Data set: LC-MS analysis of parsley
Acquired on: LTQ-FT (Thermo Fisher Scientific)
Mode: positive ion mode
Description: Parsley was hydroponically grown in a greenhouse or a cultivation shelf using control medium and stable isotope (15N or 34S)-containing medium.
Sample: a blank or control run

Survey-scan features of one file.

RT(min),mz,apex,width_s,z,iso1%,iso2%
86.67,425.292,8.3e3,29,-,-,-
86.67,368.587,8.2e3,8,-,-,-
86.67,358.368,7.8e3,38,-,-,-
86.74,323.240,8.5e3,38,-,-,-
86.74,325.255,7.1e3,61,-,-,-
86.74,328.271,6.1e3,48,-,-,-
86.78,614.333,1.7e4,27,-,-,-
86.78,376.287,5.5e3,65,-,-,-
86.81,425.303,8.3e3,23,-,-,-
86.81,342.254,7.9e3,35,-,-,-
86.84,552.889,2.0e4,25,-,-,-
86.84,502.628,1.4e4,21,-,-,-
86.84,789.832,1.2e4,36,-,-,-
86.84,394.924,8.8e3,17,-,-,-
86.84,359.261,7.0e3,61,-,-,-
86.88,796.542,1.3e4,36,-,-,-
86.91,546.597,6.1e3,40,-,-,-
86.91,614.349,5.9e3,23,-,-,-
86.91,691.149,5.5e3,10,-,-,-
86.95,789.812,1.4e4,8,-,-,-
86.99,345.282,7.9e3,40,-,-,-
87.02,502.640,9.7e3,21,-,-,-
87.02,359.261,7.5e3,53,-,-,-
87.02,368.603,5.9e3,25,-,-,-
87.06,502.632,1.3e4,17,-,-,-
87.06,394.926,1.0e4,21,-,-,-
87.06,921.473,9.3e3,27,-,-,-
87.06,368.597,7.3e3,38,-,-,-
87.09,376.288,6.7e3,27,-,-,-
87.13,691.076,1.8e4,8,-,-,-
87.16,752.515,1.3e4,34,1,40,-
87.16,324.207,9.3e3,57,-,-,-
87.16,921.462,8.5e3,42,-,-,-
87.16,460.745,8.1e3,27,-,-,-
87.16,323.240,7.5e3,13,-,-,-
87.20,502.613,1.6e4,15,-,-,-
87.20,342.254,8.6e3,32,-,-,-
87.20,368.587,7.8e3,32,-,-,-
87.20,460.731,7.6e3,32,-,-,-
87.27,928.621,5.7e3,17,-,-,-
87.30,394.917,1.0e4,50,-,-,-
87.30,460.724,6.4e3,13,-,-,-
87.34,502.602,1.5e4,23,-,-,-
87.34,789.788,1.5e4,10,-,-,-
87.34,1382.116,1.2e4,23,-,-,-
87.34,394.903,1.1e4,6,-,-,-
87.34,345.282,8.8e3,21,-,-,-
87.34,425.280,7.0e3,17,-,-,-
87.34,479.850,6.9e3,226,-,-,-
87.34,368.579,6.1e3,21,-,-,-
87.34,667.606,5.4e3,44,-,-,-
87.34,327.599,5.3e3,23,-,-,-
87.37,1105.712,1.0e4,23,-,-,-
87.37,358.368,8.9e3,25,-,-,-
87.41,394.927,8.7e3,11,-,-,-
87.41,323.240,7.3e3,17,-,-,-
87.44,253.086,7.8e3,30,-,-,-
87.44,198.185,5.8e3,27,-,-,-
87.48,394.909,1.3e4,21,-,-,-
87.48,708.489,1.3e4,38,1,46,-
87.48,368.582,9.2e3,17,-,-,-
87.48,425.286,9.0e3,15,-,-,-
87.48,706.328,8.9e3,19,1,31,-
87.51,394.918,7.9e3,42,-,-,-
87.51,752.517,7.4e3,17,-,-,-
87.51,368.590,6.2e3,28,-,-,-
87.55,502.612,1.7e4,19,-,-,-
87.55,789.809,1.2e4,17,-,-,-
87.55,884.594,8.3e3,19,1,56,-
87.55,512.273,6.1e3,49,-,-,-
87.59,552.873,2.1e4,15,-,-,-
87.59,691.087,1.9e4,15,-,-,-
87.59,324.207,8.6e3,34,1,31,-
87.59,425.291,7.0e3,28,-,-,-
87.62,323.240,6.6e3,13,-,-,-
87.62,413.233,5.5e3,47,-,-,-
87.66,552.884,1.8e4,25,-,-,-
87.66,345.282,7.3e3,17,-,-,-
87.69,342.254,7.7e3,21,-,-,-
87.69,667.607,5.9e3,57,-,-,-
87.72,325.256,7.0e3,42,-,-,-
87.72,329.287,5.2e3,32,-,-,-
87.76,1343.876,9.1e3,51,-,-,-
87.80,502.632,1.8e4,21,-,-,-
87.80,840.568,1.4e4,23,-,-,-
87.80,394.928,1.2e4,25,-,-,-
87.80,1382.188,1.1e4,25,-,-,-
87.80,425.306,9.2e3,21,-,-,-
87.80,368.599,9.0e3,17,-,-,-
87.80,460.746,8.5e3,30,-,-,-
87.83,664.463,1.4e4,40,-,-,-
87.87,345.282,8.2e3,13,-,-,-
87.87,1348.918,7.7e3,51,-,-,-
87.90,502.639,1.5e4,23,-,-,-
87.90,921.482,1.0e4,38,-,-,-
87.90,323.240,7.4e3,27,-,-,-
87.90,841.571,7.0e3,15,-,-,-
87.90,371.101,5.8e3,42,-,-,-
87.90,708.490,5.5e3,11,1,47,-
87.94,552.914,2.0e4,11,-,-,-
87.94,253.086,8.9e3,21,-,-,-
87.97,1105.767,1.1e4,36,-,-,-
87.97,198.185,6.3e3,17,-,-,-
88.01,394.942,1.1e4,53,-,-,-
88.01,324.207,7.4e3,17,-,-,-
88.01,279.232,6.6e3,23,-,-,-
88.04,789.847,1.4e4,51,-,-,-
88.04,640.559,7.0e3,42,-,-,-
88.08,789.828,1.4e4,8,-,-,-
88.08,394.922,1.1e4,10,-,-,-
88.08,1105.735,9.8e3,19,-,-,-
88.08,343.266,7.9e3,17,-,-,-
88.08,512.273,6.0e3,15,-,-,-
88.08,665.466,5.7e3,34,-,-,-
88.08,691.081,5.3e3,21,-,-,-
88.11,614.361,1.2e4,17,-,-,-
88.11,691.156,9.3e3,19,-,-,-
88.11,502.664,7.9e3,21,-,-,-
88.15,253.086,9.2e3,23,-,-,-
88.15,325.256,6.7e3,29,-,-,-
88.15,614.372,5.7e3,30,-,-,-
88.15,667.515,5.3e3,32,-,-,-
88.18,796.542,1.5e4,21,1,41,-
88.18,1382.220,1.3e4,34,-,-,-
88.18,394.937,1.2e4,15,-,-,-
88.18,620.437,1.1e4,36,-,-,-
88.18,1105.792,1.1e4,36,-,-,-
88.18,460.758,9.4e3,34,-,-,-
88.18,342.254,8.6e3,29,-,-,-
88.18,359.261,6.2e3,27,-,-,-
88.18,518.713,6.1e3,282,-,-,-
88.25,381.243,1.9e4,170,-,-,-
88.25,502.656,1.6e4,29,-,-,-
88.25,324.207,9.2e3,34,-,-,-
88.25,368.616,9.2e3,29,-,-,-
88.25,425.328,7.4e3,25,-,-,-
88.25,323.240,6.3e3,23,-,-,-
88.29,502.647,1.7e4,44,-,-,-
88.29,343.266,9.1e3,30,-,-,-
88.29,921.501,9.0e3,34,-,-,-
88.29,425.321,7.9e3,38,-,-,-
88.29,460.762,7.7e3,21,-,-,-
88.29,640.558,6.8e3,17,-,-,-
88.36,921.528,5.4e3,8,-,-,-
88.39,960.958,5.2e3,34,-,-,-
88.43,425.314,6.5e3,34,-,-,-
88.43,581.366,5.3e3,17,-,-,-
88.50,253.086,1.0e4,10,-,-,-
88.50,394.935,1.0e4,51,-,-,-
88.50,345.282,7.6e3,17,-,-,-
88.50,342.254,6.7e3,19,-,-,-
88.53,552.886,2.0e4,6,-,-,-
88.53,752.516,1.8e4,21,1,40,-
88.53,691.103,1.7e4,23,-,-,-
88.53,502.628,1.2e4,19,-,-,-
88.53,789.832,1.1e4,17,-,-,-
88.53,552.870,9.3e3,15,-,-,-
88.53,614.296,8.4e3,15,-,-,-
88.57,1105.746,9.8e3,13,-,-,-
88.57,368.602,8.9e3,93,-,-,-
88.60,325.255,5.8e3,27,-,-,-
88.60,329.287,5.6e3,34,-,-,-
88.64,1105.770,9.7e3,15,-,-,-
88.64,921.484,8.5e3,19,-,-,-
88.64,359.261,7.1e3,88,-,-,-
88.64,368.605,7.0e3,36,-,-,-
88.64,951.840,5.5e3,65,-,-,-
88.67,502.641,1.5e4,36,-,-,-
88.67,789.847,1.3e4,19,-,-,-
88.67,1382.193,1.1e4,15,-,-,-
88.67,460.752,6.6e3,13,-,-,-
88.67,323.240,5.8e3,11,-,-,-
88.74,328.275,1.7e4,166,-,-,-
88.74,576.410,7.8e3,34,-,-,-
88.74,502.650,6.3e3,21,-,-,-
88.74,382.246,5.6e3,29,-,-,-
88.74,279.232,5.5e3,32,-,-,-
88.78,789.861,1.5e4,6,-,-,-
88.78,394.939,1.1e4,13,-,-,-
88.78,425.318,8.3e3,13,-,-,-
88.78,460.757,7.6e3,19,-,-,-
88.81,198.185,7.4e3,17,-,-,-
88.85,713.444,6.1e3,21,-,-,-
88.89,343.266,1.0e4,57,1,34,-
88.89,394.913,9.6e3,15,-,-,-
88.89,358.368,9.1e3,95,-,-,-
88.89,552.861,9.0e3,6,-,-,-
88.89,654.539,8.0e3,53,-,-,-
88.89,297.242,5.6e3,42,-,-,-
88.92,789.820,1.6e4,15,-,-,-
88.92,323.240,6.2e3,32,-,-,-
88.96,708.489,1.9e4,21,1,49,-
88.96,394.919,1.2e4,10,-,-,-
88.96,368.592,8.8e3,23,-,-,-
88.99,502.622,1.8e4,13,-,-,-
88.99,1105.744,1.3e4,15,-,-,-
88.99,425.298,8.2e3,29,-,-,-
89.03,324.207,8.8e3,23,-,-,-
89.06,502.631,1.5e4,15,-,-,-
89.06,789.835,1.3e4,21,-,-,-
89.06,394.927,1.2e4,23,-,-,-
89.06,425.304,9.2e3,11,-,-,-
89.06,921.470,8.7e3,25,-,-,-
89.06,460.741,8.0e3,40,-,-,-
89.10,325.256,5.6e3,17,-,-,-
89.13,345.282,8.7e3,38,-,-,-
89.17,654.539,8.5e3,32,-,-,-
89.17,282.279,6.8e3,27,-,-,-
89.17,936.569,6.6e3,36,-,-,-
89.17,669.418,6.2e3,27,-,-,-
89.17,425.312,5.8e3,8,-,-,-
89.20,368.585,8.3e3,15,-,-,-
89.24,279.126,6.4e3,17,-,-,-
89.27,664.463,2.0e4,21,1,37,-
89.27,502.613,1.5e4,13,-,-,-
89.27,394.912,1.2e4,15,-,-,-
89.27,921.440,9.8e3,13,-,-,-
89.27,1105.719,9.4e3,15,-,-,-
89.27,425.289,8.9e3,15,-,-,-
89.27,460.729,8.8e3,23,-,-,-
89.27,358.368,7.8e3,31,-,-,-
89.31,282.279,1.1e4,10,-,-,-
89.31,518.339,8.0e3,616,-,-,-
89.31,892.542,6.5e3,36,-,-,-
89.34,324.207,8.1e3,23,-,-,-
89.34,637.540,6.2e3,87,-,-,-
89.38,502.623,1.5e4,25,-,-,-
89.38,253.086,9.1e3,65,-,-,-
89.38,325.255,6.7e3,25,-,-,-
89.38,279.126,5.4e3,13,-,-,-
89.41,425.319,7.3e3,23,-,-,-
89.41,342.254,6.0e3,39,-,-,-
89.41,279.232,5.4e3,21,-,-,-
89.45,512.273,5.3e3,37,-,-,-
89.52,502.644,1.6e4,17,-,-,-
89.55,502.652,1.1e4,14,-,-,-
89.55,368.609,6.8e3,21,-,-,-
89.55,1122.134,5.7e3,21,-,-,-
89.59,789.857,1.3e4,17,-,-,-
89.59,343.266,1.0e4,27,-,-,-
89.59,345.282,8.6e3,25,-,-,-
89.59,625.392,8.0e3,21,-,-,-
89.59,283.282,7.2e3,23,-,-,-
89.62,620.437,2.0e4,23,1,34,-
89.62,368.605,1.1e4,15,-,-,-
89.62,322.271,8.7e3,16,-,-,-
89.62,460.752,8.6e3,17,-,-,-
89.62,559.016,5.5e3,165,-,-,-
89.65,300.290,1.1e4,31,-,-,-
89.65,667.606,7.6e3,48,-,-,-
89.69,614.321,1.8e4,19,-,-,-
89.69,324.207,9.1e3,54,-,-,-
89.69,425.306,7.5e3,25,-,-,-
89.69,611.952,6.3e3,308,-,-,-
89.69,359.261,5.5e3,31,-,-,-
89.69,502.613,5.5e3,8,-,-,-
89.72,552.879,1.9e4,12,-,-,-
89.72,552.891,1.5e4,19,-,-,-
89.72,789.826,1.3e4,19,-,-,-
89.72,502.621,1.3e4,12,-,-,-
89.72,643.588,1.2e4,103,1,52,-
89.72,614.298,8.9e3,10,-,-,-
89.72,394.917,8.7e3,14,-,-,-
89.72,552.869,6.7e3,10,-,-,-
89.72,368.590,6.6e3,17,-,-,-
89.76,502.628,1.6e4,12,-,-,-
89.76,1382.174,1.1e4,12,-,-,-
89.76,425.301,1.1e4,33,-,-,-
89.76,368.596,9.9e3,10,-,-,-
89.76,323.240,6.3e3,17,-,-,-
89.76,325.256,6.3e3,31,-,-,-
89.79,425.294,8.8e3,14,-,-,-
89.79,460.736,6.9e3,10,-,-,-
89.79,848.515,5.4e3,16,-,-,-
89.86,502.654,1.7e4,17,-,-,-
89.86,789.873,1.3e4,12,-,-,-
89.86,345.282,7.8e3,21,-,-,-
89.89,253.086,1.1e4,23,-,-,-
89.89,394.927,9.7e3,12,-,-,-
89.89,343.266,8.4e3,10,-,-,-
89.89,368.600,6.4e3,23,-,-,-
89.93,460.743,9.6e3,25,-,-,-
89.93,921.456,9.3e3,35,-,-,-
89.96,322.272,1.1e4,31,-,-,-
89.96,576.411,1.0e4,21,1,40,-
89.96,502.646,1.0e4,16,-,-,-
90.00,345.282,6.8e3,12,-,-,-
90.00,198.185,6.8e3,23,-,-,-
90.00,581.366,6.5e3,16,-,-,-
90.03,502.637,1.7e4,8,-,-,-
90.03,394.931,1.2e4,12,-,-,-
90.03,368.603,9.5e3,12,-,-,-
90.03,667.607,8.8e3,12,-,-,-
90.03,952.843,5.7e3,89,-,-,-
90.06,1382.193,1.2e4,31,-,-,-
90.06,460.754,1.0e4,33,-,-,-
90.06,654.538,8.4e3,45,-,-,-
90.06,343.266,8.2e3,12,-,-,-
90.06,323.240,7.0e3,19,-,-,-
90.10,394.922,1.2e4,25,-,-,-
90.13,502.625,1.6e4,8,-,-,-
90.13,328.275,1.6e4,41,-,-,-
90.13,614.299,1.0e4,18,-,-,-
90.13,691.081,8.1e3,14,-,-,-
90.13,552.860,5.6e3,12,-,-,-
90.20,502.640,1.8e4,8,-,-,-
90.20,394.934,1.4e4,10,-,-,-
90.20,368.605,9.1e3,13,-,-,-
90.20,328.271,6.1e3,13,-,-,-
90.20,671.546,5.3e3,27,-,-,-
90.24,253.086,9.5e3,21,-,-,-
90.24,1121.999,7.0e3,31,-,-,-
90.24,951.841,7.0e3,43,-,-,-
90.24,359.261,6.6e3,37,-,-,-
90.24,546.597,6.6e3,85,-,-,-
90.24,342.254,6.1e3,39,-,-,-
90.24,399.254,5.2e3,19,-,-,-
90.27,343.266,9.6e3,17,-,-,-
90.27,368.613,7.5e3,8,-,-,-
90.31,425.328,7.6e3,13,-,-,-
90.34,502.654,1.5e4,19,-,-,-
90.34,701.553,6.0e3,83,-,-,-
90.34,532.384,5.6e3,21,-,-,-
90.34,413.233,5.3e3,13,-,-,-
90.38,502.646,1.6e4,14,-,-,-
90.38,368.610,8.5e3,10,-,-,-
90.38,358.368,7.6e3,93,-,-,-
90.38,537.340,5.9e3,12,-,-,-
90.38,329.287,5.2e3,56,-,-,-
90.41,283.283,6.0e3,31,-,-,-
90.45,644.590,5.8e3,84,-,-,-
90.45,371.101,5.5e3,29,-,-,-
90.48,324.207,7.1e3,12,-,-,-
90.51,300.290,7.5e3,27,-,-,-
90.55,343.266,8.0e3,16,-,-,-
90.55,460.747,7.3e3,17,-,-,-
90.61,368.595,8.6e3,6,-,-,-
90.65,789.836,1.6e4,23,-,-,-
90.65,324.207,9.6e3,10,-,-,-
90.65,921.467,9.2e3,19,-,-,-
90.65,425.306,7.9e3,29,-,-,-
90.69,502.633,1.6e4,25,-,-,-
90.69,394.927,1.1e4,23,-,-,-
90.69,614.344,7.5e3,19,-,-,-
90.69,1105.870,6.1e3,11,-,-,-
90.76,691.125,1.2e4,11,-,-,-
90.76,345.282,8.5e3,42,-,-,-
90.79,502.623,1.7e4,27,-,-,-
90.79,253.086,7.8e3,37,-,-,-
90.79,518.713,7.1e3,255,-,-,-
90.83,328.275,1.7e4,31,-,-,-
90.83,341.250,1.7e4,17,-,-,-
90.86,614.280,7.2e3,27,-,-,-
90.86,371.101,6.5e3,35,-,-,-
90.89,1382.125,1.4e4,12,-,-,-
90.89,394.914,1.1e4,17,-,-,-
90.89,1105.718,1.1e4,17,-,-,-
90.89,460.734,7.3e3,27,-,-,-
90.89,522.249,5.6e3,23,1,46,-
90.93,502.607,1.6e4,15,-,-,-
90.93,552.858,1.2e4,10,-,-,-
90.93,394.910,1.0e4,15,-,-,-
90.93,921.439,9.4e3,12,-,-,-
90.93,502.601,7.4e3,31,-,-,-
90.93,368.579,7.4e3,8,-,-,-
90.93,460.727,6.9e3,12,-,-,-
90.93,425.283,6.8e3,19,-,-,-
90.93,637.540,6.8e3,46,1,43,-
90.93,368.584,6.5e3,21,-,-,-
90.93,425.288,6.5e3,21,-,-,-
90.96,691.071,2.0e4,8,-,-,-
90.96,552.865,1.9e4,21,-,-,-
90.96,394.905,9.0e3,15,-,-,-
90.96,460.720,7.5e3,17,-,-,-
91.00,343.266,1.0e4,42,-,-,-
91.00,325.256,8.6e3,84,-,-,-
91.00,324.207,7.4e3,29,-,-,-
91.03,789.840,1.5e4,17,-,-,-
91.03,322.271,1.3e4,15,1,33,-
91.03,654.539,9.3e3,58,-,-,-
91.03,425.310,7.9e3,32,-,-,-
91.03,612.575,5.7e3,36,-,-,-
91.07,341.250,1.7e4,13,-,-,-
91.07,253.086,7.1e3,17,-,-,-
91.07,1121.913,6.1e3,17,-,-,-
91.10,599.572,5.9e3,17,-,-,-
91.14,328.275,1.7e4,26,-,-,-
91.14,301.293,5.2e3,8,-,-,-
91.17,300.290,1.4e4,21,-,-,-
91.17,480.171,5.9e3,215,-,-,-
91.21,368.601,7.5e3,15,-,-,-
91.24,1105.744,1.2e4,12,-,-,-
91.24,460.746,7.8e3,19,-,-,-
91.28,520.464,1.1e4,704,-,-,-
91.28,300.289,1.0e4,9,-,-,-
91.28,368.597,7.7e3,34,-,-,-
91.28,253.086,6.7e3,13,-,-,-
91.31,502.631,1.3e4,26,-,-,-
91.31,283.283,6.9e3,9,-,-,-
91.31,345.282,6.3e3,17,-,-,-
